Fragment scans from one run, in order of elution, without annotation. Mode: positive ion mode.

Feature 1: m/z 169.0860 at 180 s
strong (>30%): 93.070 97.993 106.076 107.092 107.910 109.103 123.088 125.089 126.093 129.127 133.106 140.110 150.042 150.094 159.062 169.087
medium (5-30%): 91.056 114.030 116.970 133.021 151.096

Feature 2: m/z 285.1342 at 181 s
strong (>30%): 285.133
medium (5-30%): 99.046 112.094 116.124 125.071 127.075 157.084 172.104 183.104 191.142 195.143 197.061 198.061 209.117 218.048 229.129 231.116 249.149 251.133 267.163 269.139 273.105

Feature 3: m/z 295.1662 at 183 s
strong (>30%): 139.052 295.167
medium (5-30%): 95.064 107.092 122.048 123.068 127.117 133.066 140.055 155.073 201.129 209.096 237.092 241.103 245.104 259.168 267.094 276.164 277.149 279.129 279.162 287.201

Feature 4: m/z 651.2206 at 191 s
strong (>30%): 337.107
medium (5-30%): 307.153 335.184 336.192 338.110 339.120 351.170
weak (<5%): 258.156 291.204 308.163 325.193 337.156 337.197 338.145 339.178 365.141 365.198 367.209 368.217 407.206 613.219 649.229

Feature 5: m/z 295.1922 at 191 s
strong (>30%): 95.089 99.045 107.051 109.102 123.082 125.099 133.067 133.105 135.080 165.130 177.093 183.103 193.127 195.141 201.130 211.134 219.174 221.156 277.178 279.140 279.226 295.188

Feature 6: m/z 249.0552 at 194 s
strong (>30%): 230.065 249.055
medium (5-30%): 99.082 105.038 109.067 118.047 123.080 138.065 151.108 153.096 160.992 165.028 179.004 189.122 190.086 190.193 191.113 207.140 218.069 225.070 231.128 232.117

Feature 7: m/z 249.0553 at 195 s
strong (>30%): 115.079 130.084 135.084 149.058 230.076 232.101 249.055
medium (5-30%): 98.094 109.102 121.066 123.080 145.102 148.113 161.094 163.029 171.115 179.002 189.079 191.109 198.075 229.135 233.117

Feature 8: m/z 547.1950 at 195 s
strong (>30%): 337.108
medium (5-30%): 181.053 233.082 338.111
weak (<5%): 149.062 182.054 185.082 192.078 211.131 253.149 265.142 280.107 313.157 331.122 335.187 337.156 339.181 343.105 344.106 383.209 529.291 545.208

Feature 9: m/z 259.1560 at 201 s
strong (>30%): 123.118 143.107 169.131 187.138 187.154 203.127 219.074 241.148 243.157 249.114 259.157
medium (5-30%): 95.058 95.083 107.087 121.127 141.129 151.114 171.102 188.115 229.080 229.126 243.067

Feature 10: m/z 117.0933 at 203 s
strong (>30%): 117.094
medium (5-30%): 87.045 89.063 90.065 99.086 110.853

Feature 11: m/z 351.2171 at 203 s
strong (>30%): 351.216
medium (5-30%): 97.068 128.132 141.102 159.121 161.066 201.099 235.096 237.165 251.167 268.066 332.186 332.222 333.171 333.294 334.305 335.146 335.235 349.163 349.177
weak (<5%): 165.056 332.156

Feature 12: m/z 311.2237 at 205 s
strong (>30%): 93.071 99.046 109.069 111.084 127.077 127.115 133.108 159.094 163.114 165.125 175.149 182.976 189.131 190.097 240.163 257.193 275.203 292.197 293.177 293.216 294.224 309.209

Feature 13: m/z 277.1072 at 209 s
strong (>30%): 277.106
medium (5-30%): 99.082 105.040 105.072 105.099 115.057 121.101 125.096 127.080 133.080 149.026 151.074 179.093 205.103 215.858 219.088 223.165 225.150 233.134 239.156 258.219 259.132

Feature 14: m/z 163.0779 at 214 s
strong (>30%): 105.036 163.080
medium (5-30%): 77.062 119.053 126.109 131.004 132.055 137.103 139.006 140.002 144.067 149.021 151.091 153.020

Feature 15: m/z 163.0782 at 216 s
strong (>30%): 105.035 163.079
medium (5-30%): 107.052 127.052 127.093 127.874 128.056 131.054 133.066 139.980 143.064 145.018 145.106 149.974

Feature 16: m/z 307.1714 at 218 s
strong (>30%): 107.050 107.089 131.051 173.092 187.112 189.132 213.132 235.085 289.174 291.198 307.170
medium (5-30%): 153.170 159.119 163.113 173.117 181.061 185.130 217.125 234.102 242.169 271.155 305.138

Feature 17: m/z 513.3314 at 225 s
strong (>30%): 513.328
medium (5-30%): 112.091 125.097 151.111 167.072 168.074 171.104 209.119 223.135 233.077 253.149 280.084 303.155 303.976 343.192 358.159 382.240 415.228 461.259 494.314 510.281 511.294

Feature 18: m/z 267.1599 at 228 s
strong (>30%): 183.104 267.157
medium (5-30%): 95.091 97.084 105.075 107.095 109.103 111.987 121.105 122.105 123.087 137.131 147.077 149.095 170.030 171.081 197.125 215.190 235.104 236.765 249.155 251.128

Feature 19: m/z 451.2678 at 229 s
strong (>30%): 449.252 451.269
medium (5-30%): 123.083 125.099 153.089 177.118 179.040 191.108 221.143 223.138 227.128 233.084 243.089 245.145 295.155 337.111 397.232 413.217 415.229 431.230 433.253 449.216

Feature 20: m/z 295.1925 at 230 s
strong (>30%): 94.080 105.077 109.067 127.112 133.101 143.035 145.107 149.135 155.109 173.094 209.119 219.103 259.170 273.125 277.146 277.176 278.181 279.198 285.135 293.167 293.221 295.189

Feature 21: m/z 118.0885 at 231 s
strong (>30%): 118.088
medium (5-30%): 94.953 111.947

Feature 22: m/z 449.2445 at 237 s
strong (>30%): 99.061 107.091 163.088 165.092 177.089 183.097 213.112 227.132 245.145 261.138 263.115 271.180 295.152 335.183 344.674 402.210 413.223 416.250 431.223 433.255 447.243 447.295

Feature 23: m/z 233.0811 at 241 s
strong (>30%): 233.083
medium (5-30%): 83.053 91.058 93.066 105.033 117.075 130.073 137.028 137.093 138.056 139.119 141.069 155.091 165.056 192.034 205.165 206.111 215.134 218.111 220.070 221.121 227.087

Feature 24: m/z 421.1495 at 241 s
strong (>30%): 421.148
medium (5-30%): 99.084 147.086 173.091 177.060 180.993 225.115 229.143 247.313 261.115 269.229 277.221 279.156 328.667 341.210 385.225 387.203 401.250 403.276 404.247 419.206 419.245

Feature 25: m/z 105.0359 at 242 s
strong (>30%): 105.036
medium (5-30%): 103.053

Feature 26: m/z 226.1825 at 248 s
strong (>30%): 85.067 95.092 107.087 109.071 109.104 123.083 127.077 148.059 149.063 151.114 153.094 165.089 192.111 193.101 198.178 199.094 207.100 207.139 209.123 211.097 215.091 226.179

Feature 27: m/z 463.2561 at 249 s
strong (>30%): 155.110 171.104 189.112 227.128 228.136 245.142 261.108 275.149 407.241 427.229 443.264 445.243 446.251
medium (5-30%): 101.063 132.106 265.146 296.136 409.256 425.251 447.253 461.205 461.263

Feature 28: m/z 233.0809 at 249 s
strong (>30%): 233.082
medium (5-30%): 105.034 105.071 116.028 149.094 152.107 153.025 175.072 183.110 187.148 187.771 196.099 201.080 201.099 205.102 207.163 209.063 211.115 214.086 219.130 221.097 225.049

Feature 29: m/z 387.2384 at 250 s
strong (>30%): 125.099 387.239
medium (5-30%): 81.072 97.066 135.080 149.134 163.114 171.102 172.143 187.077 189.118 195.109 207.140 227.128 229.044 287.201 309.196 349.244 351.219 368.217 369.228 385.217

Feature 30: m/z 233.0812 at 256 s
strong (>30%): 233.082
medium (5-30%): 105.033 181.050 199.019 199.083 208.111 209.065 211.098 216.116 217.148 231.158
weak (<5%): 125.100 133.000 173.133 175.116 182.229 188.069 210.054 215.111 215.146 217.175 225.108

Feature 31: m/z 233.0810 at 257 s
strong (>30%): 233.080
medium (5-30%): 99.049 125.098 139.116 179.825 179.998 191.107 209.047 213.130 217.149
weak (<5%): 94.003 135.120 136.854 137.100 151.142 153.091 177.023 181.122 192.139 199.138 226.147 229.083

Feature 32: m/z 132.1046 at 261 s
strong (>30%): 86.101 132.104
medium (5-30%): 87.044 111.021 113.064 113.968
weak (<5%): 119.988

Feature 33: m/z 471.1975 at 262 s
strong (>30%): 261.113 471.198
medium (5-30%): 95.086 123.084 125.061 157.089 161.098 171.120 209.055 213.113 227.057 233.079 234.090 235.167 245.067 261.185 263.084 283.087 301.094 453.248 455.234 468.263

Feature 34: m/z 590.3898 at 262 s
strong (>30%): 99.045 102.071 123.084 125.057 133.086 143.111 151.076 167.077 177.112 207.142 217.119 221.141 227.130 227.153 265.203 278.189 433.195 477.296 537.343 555.292 588.373 590.387

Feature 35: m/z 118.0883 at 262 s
strong (>30%): 118.088
medium (5-30%): 87.047

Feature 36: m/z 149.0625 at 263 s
strong (>30%): 149.063
medium (5-30%): 105.035 130.011
weak (<5%): 93.074 106.978 131.067 131.931 142.859

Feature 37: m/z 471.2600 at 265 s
strong (>30%): 233.083 261.109 435.274 471.262
medium (5-30%): 95.052 104.062 125.100 127.106 143.107 149.099 193.159 213.117 215.079 227.132 262.114 277.180 319.165 325.051 425.156 434.288 453.265 469.184

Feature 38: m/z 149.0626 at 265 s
strong (>30%): 149.063
medium (5-30%): 105.036
weak (<5%): 87.046 93.066 100.050 102.103 103.132 104.993 106.039 107.083 110.979 130.052 141.863 146.971 147.118

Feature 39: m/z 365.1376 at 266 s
strong (>30%): 365.136
medium (5-30%): 81.037 98.062 121.066 139.118 149.135 165.134 181.085 197.136 206.125 209.127 232.796 237.089 242.120 251.123 252.122 266.179 285.197 307.152 349.199 363.158 363.205

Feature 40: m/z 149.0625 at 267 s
strong (>30%): 149.063
medium (5-30%): 105.036
weak (<5%): 104.091 106.041 121.066 133.964

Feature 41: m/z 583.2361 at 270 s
strong (>30%): 523.219 583.239
medium (5-30%): 95.089 173.102 177.052 184.079 186.095 187.143 201.130 239.074 267.159 268.167 283.131 299.160 303.159 365.117 403.189 463.196 523.291 524.219 580.337 581.339

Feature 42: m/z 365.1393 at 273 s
strong (>30%): 365.138
medium (5-30%): 97.100 99.078 107.089 125.115 138.098 143.108 152.112 155.112 161.061 167.072 173.068 217.213 229.083 251.123 251.151 269.171 285.100 344.143 349.163 354.179 363.208

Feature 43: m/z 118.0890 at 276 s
strong (>30%): 118.089
medium (5-30%): 92.900 106.989

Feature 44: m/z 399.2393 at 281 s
strong (>30%): 85.067 109.102 119.054 125.096 138.131 145.101 149.062 149.135 173.098 173.146 179.109 193.127 209.118 211.140 215.134 227.129 243.058 343.229 381.230 383.238 397.225 399.238

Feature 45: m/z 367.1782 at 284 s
strong (>30%): 105.036 149.062 201.115 365.137
medium (5-30%): 111.151 112.039 150.065 183.099 189.125 202.121 209.119 211.136 245.146 275.199 278.188 283.163 291.204 332.182 352.223 352.248 358.212 365.233

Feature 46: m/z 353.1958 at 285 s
strong (>30%): 107.088 171.101 351.182 351.219 353.196
medium (5-30%): 86.100 108.091 123.120 149.098 159.088 160.116 167.108 177.080 184.076 184.096 184.137 207.151 211.139 263.084 331.072 334.202 336.254

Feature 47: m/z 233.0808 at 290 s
strong (>30%): 233.081
medium (5-30%): 99.045 105.037 119.086 137.135 153.096 173.133 181.101 181.122 197.015 199.136 209.070 209.176 215.053 223.087 224.125 225.099
weak (<5%): 148.081 163.029 178.898 204.900 213.078

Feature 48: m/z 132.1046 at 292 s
strong (>30%): 86.099 132.103
medium (5-30%): 87.101 130.165
weak (<5%): 114.064

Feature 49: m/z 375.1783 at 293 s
strong (>30%): 149.064 339.219 375.182
medium (5-30%): 93.072 95.104 99.080 107.085 135.080 176.072 195.142 213.156 219.109 240.126 277.213 314.226 333.208 334.211 341.196 354.673 356.142 357.223 373.245

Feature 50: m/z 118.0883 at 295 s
strong (>30%): 118.088
medium (5-30%): 99.049

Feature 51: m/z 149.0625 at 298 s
strong (>30%): 105.035 149.062
weak (<5%): 79.061 104.981 105.983 106.041 128.910 130.009

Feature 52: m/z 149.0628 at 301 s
strong (>30%): 149.062
medium (5-30%): 105.036 105.963
weak (<5%): 95.085 105.920 106.041 106.078 123.047

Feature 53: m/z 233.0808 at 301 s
strong (>30%): 233.079
medium (5-30%): 99.049 129.957 149.135 151.049 160.113 161.010 162.074 169.126 169.157 179.004 179.103 189.163 192.100 206.097 207.134 210.048 215.079 215.140 221.079 223.108 230.107

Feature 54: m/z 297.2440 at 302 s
strong (>30%): 81.072 85.074 86.101 121.067 127.114 135.121 149.138 151.157 163.126 167.109 187.164 195.051 195.106 217.204 235.116 243.212 261.222 278.222 279.197 279.236 280.230 281.176

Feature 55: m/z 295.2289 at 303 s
strong (>30%): 83.088 93.073 121.104 135.120 149.094 151.115 165.091 178.133 179.146 189.163 193.165 233.230 241.193 243.210 257.137 261.223 277.218 279.235 293.228
medium (5-30%): 99.084 179.111 234.230

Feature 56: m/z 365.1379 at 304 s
strong (>30%): 365.137
medium (5-30%): 108.046 131.090 143.073 144.107 156.910 171.044 181.149 183.099 185.095 195.040 209.078 229.156 245.145 249.201 271.095 275.205 281.166 331.237 331.285 345.764 363.214

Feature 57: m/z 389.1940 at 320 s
strong (>30%): 389.195
medium (5-30%): 97.104 111.081 116.081 119.107 125.097 149.133 171.101 177.132 201.176 204.178 235.250 266.276 349.674 353.268 355.212 355.281 368.182 372.283 373.298 387.222 387.387

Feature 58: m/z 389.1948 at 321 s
strong (>30%): 389.195
medium (5-30%): 89.064 93.076 116.100 143.112 149.060 163.083 199.061 225.093 233.081 238.119 248.217 256.236 272.196 286.148 299.277 313.165 327.105 356.187 369.230 387.194 387.275

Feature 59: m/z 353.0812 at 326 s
strong (>30%): 353.080
medium (5-30%): 95.089 104.081 125.094 127.111 145.109 151.113 189.114 197.013 199.156 201.144 211.075 213.078 239.169 251.126 267.055 304.091 311.085 317.261 323.215 336.249 342.695

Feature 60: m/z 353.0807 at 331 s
strong (>30%): 353.084
medium (5-30%): 93.068 99.080 113.134 119.097 165.181 167.110 167.146 179.004 195.174 196.063 197.141 261.185 279.143 312.074 313.189 317.285 318.242 319.227 335.296 351.267 351.334

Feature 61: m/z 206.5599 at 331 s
strong (>30%): 105.036 195.052
medium (5-30%): 76.985 86.888 106.043 125.992 143.962 149.096 160.108 160.994 166.120 179.006 187.047 189.100 196.046 196.118 197.012 198.019 204.057 204.971 205.019

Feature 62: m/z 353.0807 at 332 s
strong (>30%): 353.080
medium (5-30%): 95.091 103.105 111.121 123.049 123.117 137.144 140.147 149.062 173.132 175.111 185.119 209.199 257.086 262.231 289.290 324.281 331.199 335.293 337.238 344.205 351.217

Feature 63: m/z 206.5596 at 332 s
strong (>30%): 105.036 160.994 179.004 195.051
medium (5-30%): 106.038 107.087 114.060 124.085 128.966 131.977 154.000 160.864 162.874 165.112 165.971 166.099 189.133 194.978 196.065 197.013 197.041 204.056

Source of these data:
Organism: Homo sapiens
MS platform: maXis
Preparation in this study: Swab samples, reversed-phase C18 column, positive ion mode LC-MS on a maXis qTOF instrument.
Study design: Skin and body-site metabolomes of human volunteers (surfers) sampled at several body sites. Each volunteer was swabbed at up to nine body sites, allowing comparison of metabolite profiles between body sites.
Method: C18 column, positive mode, maXis
Material: swab, nose
Data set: Surferbiome Morocco
Tags: surferbiome, americangut
Accession: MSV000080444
